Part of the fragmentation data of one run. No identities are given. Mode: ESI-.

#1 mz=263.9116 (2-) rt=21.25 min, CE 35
202.9478 23
215.9370 61
216.4379 32
224.9425 85
224.9538 13
225.4431 44
228.9270 34
237.4325 12
237.9203 16
237.9323 100
238.4327 39
250.4120 14
250.9104 17
250.9227 96
251.4230 37
259.4283 31
259.9272 58
263.9117 23

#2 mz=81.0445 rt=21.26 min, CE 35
64.0181 4
65.0133 16
81.0446 100

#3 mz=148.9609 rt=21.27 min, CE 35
74.9926 55
75.9934 2
90.9701 1
106.0399 3
148.9610 100

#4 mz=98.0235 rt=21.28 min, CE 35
56.0564 1
59.9118 1
66.0085 4
68.9045 2
70.0286 2
71.0127 1
80.0243 2
81.9098 2
98.0236 100

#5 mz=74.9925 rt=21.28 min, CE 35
74.9926 100

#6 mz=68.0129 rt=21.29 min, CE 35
50.0024 35
65.9974 3
68.0130 100

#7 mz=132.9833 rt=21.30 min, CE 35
65.0134 1
67.0290 1
74.9926 9
91.0289 1
93.0002 1
106.0399 1
132.9833 100

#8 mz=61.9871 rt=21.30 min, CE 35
60.9919 1
61.9872 100
61.9953 58

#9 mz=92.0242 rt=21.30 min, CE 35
50.0024 5
64.0181 2
65.0133 100
92.0242 60

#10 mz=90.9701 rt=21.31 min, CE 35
50.0024 6
59.9661 1
64.0181 1
74.9896 10
90.9702 100

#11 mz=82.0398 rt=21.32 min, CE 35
55.0178 4
59.0437 2
64.0181 12
65.9973 21
66.0087 9
82.0398 100

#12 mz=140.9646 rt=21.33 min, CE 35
63.9612 5
74.9926 100
99.0553 2

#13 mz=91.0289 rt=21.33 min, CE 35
50.0024 23
64.0180 4
69.0719 2
74.9896 30
91.0290 100

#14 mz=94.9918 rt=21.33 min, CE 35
68.0130 2
76.9689 100
94.9919 46

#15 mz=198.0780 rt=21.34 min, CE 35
65.0133 29
74.9926 45
93.0334 28
105.0449 12
106.0399 16
130.0403 15
132.0559 12
132.9832 61
141.0009 23
143.0350 11
144.0561 27
156.0118 13
156.0559 19
157.0514 41
158.0592 17
171.0671 100
172.9763 95
198.0777 45

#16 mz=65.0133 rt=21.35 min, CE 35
64.0055 3
65.0133 100

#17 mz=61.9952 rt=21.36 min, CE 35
60.9919 1
61.9872 100
61.9953 56

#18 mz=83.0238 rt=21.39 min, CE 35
56.0004 1
65.0132 2
65.9973 1
68.0004 1
83.0239 100

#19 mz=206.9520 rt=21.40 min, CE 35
74.9926 1
132.9834 7
188.9408 1
206.9520 100

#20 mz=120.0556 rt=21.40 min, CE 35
65.0133 5
65.9431 1
65.9973 2
74.9028 1
77.0133 1
79.0289 4
92.0242 1
93.0082 2
93.0334 1
94.9918 6
105.0320 2
120.0557 100

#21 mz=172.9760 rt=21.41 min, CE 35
65.0134 7
67.0289 4
74.9926 50
81.0447 3
90.9703 12
91.0291 6
105.0447 4
106.0400 3
119.0240 7
130.0402 3
131.0817 4
132.0558 13
132.9834 100
133.9841 3
146.0353 10
154.9474 6
154.9591 25
172.9763 88

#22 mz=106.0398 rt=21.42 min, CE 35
64.0181 11
65.0133 14
67.0005 1
79.0290 1
106.0399 100

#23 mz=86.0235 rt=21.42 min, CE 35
58.0286 5
63.9889 3
67.0434 3
68.0129 3
68.9853 4
69.0288 4
71.9356 4
74.0101 4
75.0415 4
86.0236 100

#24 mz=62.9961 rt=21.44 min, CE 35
62.9962 100

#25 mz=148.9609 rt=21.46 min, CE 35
74.9926 56
75.9934 1
106.0399 2
148.9610 100

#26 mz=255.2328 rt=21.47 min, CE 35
74.9927 4
172.9756 1
194.9586 1
201.7708 1
207.9485 4
215.9435 1
215.9546 1
220.9379 1
228.9330 2
228.9445 2
229.9433 1
237.9497 1
241.9220 4
241.9344 2
242.9223 2
242.9350 1
250.9395 3
255.2331 100

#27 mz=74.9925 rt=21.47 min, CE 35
74.9926 100

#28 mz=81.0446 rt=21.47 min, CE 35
63.9613 1
64.0181 4
65.0133 15
68.9770 1
81.0446 100

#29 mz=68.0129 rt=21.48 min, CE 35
50.0025 36
65.9974 3
68.0131 100

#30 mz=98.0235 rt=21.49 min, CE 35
66.0087 4
70.0287 3
80.0131 2
98.0236 100

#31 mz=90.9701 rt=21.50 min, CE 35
50.0024 4
74.9896 11
90.9702 100

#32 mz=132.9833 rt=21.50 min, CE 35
65.0133 1
74.9926 8
91.0291 2
93.0002 1
106.0399 1
132.9834 100

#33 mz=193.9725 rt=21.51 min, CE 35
62.0005 1
93.0843 1
98.9411 1
191.9745 2
193.9726 100

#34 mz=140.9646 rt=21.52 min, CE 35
63.9613 5
74.9926 100
75.9934 2
99.0553 3
140.9649 3

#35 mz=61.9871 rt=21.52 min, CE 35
60.9919 1
61.9872 100
61.9953 60

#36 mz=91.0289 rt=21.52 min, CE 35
50.0025 21
53.9397 3
59.9662 5
74.9896 55
75.0486 3
91.0290 100

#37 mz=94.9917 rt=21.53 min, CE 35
68.0130 2
76.9689 100
94.9919 47

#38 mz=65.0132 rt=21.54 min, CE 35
64.0055 2
65.0133 100

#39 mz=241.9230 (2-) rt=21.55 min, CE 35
65.9110 10
74.9927 64
202.9540 17
203.4540 11
206.9385 10
215.9439 40
216.4441 12
219.9274 10
224.4611 12
226.9702 10
228.4456 11
228.9330 74
228.9448 21
229.4333 42
241.9230 100
250.9392 23
251.4399 18
290.6117 11

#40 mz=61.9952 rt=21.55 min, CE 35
60.9920 1
61.9873 100
61.9953 58

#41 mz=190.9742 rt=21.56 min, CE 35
74.9926 1
90.9702 1
132.9833 2
150.9586 1
164.9387 4
172.9637 1
190.9743 100

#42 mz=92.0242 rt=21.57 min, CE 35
50.0024 6
65.0133 100
92.0242 58

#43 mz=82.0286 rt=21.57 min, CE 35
55.0178 1
64.0180 5
65.9973 11
66.0085 4
82.0286 100

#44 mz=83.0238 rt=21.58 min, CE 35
65.0133 2
65.9973 1
68.0004 1
83.0239 100

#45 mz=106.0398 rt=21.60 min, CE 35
64.0181 11
65.0133 15
79.0290 1
106.0399 100

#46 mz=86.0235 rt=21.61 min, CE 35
59.0126 4
66.0148 3
73.9912 4
86.0236 100

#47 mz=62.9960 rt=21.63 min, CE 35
62.9962 100

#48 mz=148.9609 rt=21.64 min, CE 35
74.9926 53
75.9934 1
106.0400 3
122.0350 1
148.9610 100

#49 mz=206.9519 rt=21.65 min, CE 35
74.9926 1
132.9834 7
188.9413 1
206.9520 100

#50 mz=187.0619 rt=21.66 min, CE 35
61.0021 13
65.0134 23
65.9974 18
74.9927 34
91.0292 21
118.0401 17
119.0240 13
121.0511 21
132.9835 13
133.0399 35
142.0401 18
145.0514 17
146.0350 14
147.0434 12
157.0513 12
160.0512 100
174.9687 16
187.0621 71

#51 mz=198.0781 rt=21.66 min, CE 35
65.0134 43
74.9926 30
78.9176 10
93.0334 24
105.0449 10
106.0400 12
129.0447 8
130.0400 22
132.9833 56
141.0008 7
144.0558 22
156.0559 26
157.0514 36
158.0591 19
171.0304 11
171.0668 100
172.9763 50
198.0777 56

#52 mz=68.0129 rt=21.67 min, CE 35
50.0024 36
65.9974 3
68.0130 100

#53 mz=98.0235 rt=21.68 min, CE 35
66.0086 3
70.0286 3
77.0652 1
80.0130 2
80.0241 2
80.0480 2
96.1087 1
98.0236 100

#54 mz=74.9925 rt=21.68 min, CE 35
74.9926 100

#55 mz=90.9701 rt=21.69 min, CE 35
50.0024 4
64.0181 1
67.0895 1
69.9963 1
73.0634 1
73.0945 1
73.0969 1
74.9896 11
76.0522 1
90.9702 100

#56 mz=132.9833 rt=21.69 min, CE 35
65.0133 2
74.9926 9
91.0290 1
93.0002 1
105.0447 1
106.0400 1
132.9834 100

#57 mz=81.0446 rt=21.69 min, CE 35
64.0181 4
65.0133 17
76.0110 1
81.0446 100

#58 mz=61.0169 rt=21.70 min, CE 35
60.9919 100

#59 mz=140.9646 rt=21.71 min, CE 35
63.9613 5
74.9926 100
99.0552 3

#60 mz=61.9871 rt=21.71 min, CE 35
60.9919 1
61.9872 100
61.9953 58

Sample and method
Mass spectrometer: Q Exactive
This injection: method: HILIC negative mode DDA; run type: standard; material: standard mix of compounds in water; sample source: Standards; chromatography: HILIC; SeQuant ZIC- pHILIC (150 x 2.1mm,5um)
Dataset: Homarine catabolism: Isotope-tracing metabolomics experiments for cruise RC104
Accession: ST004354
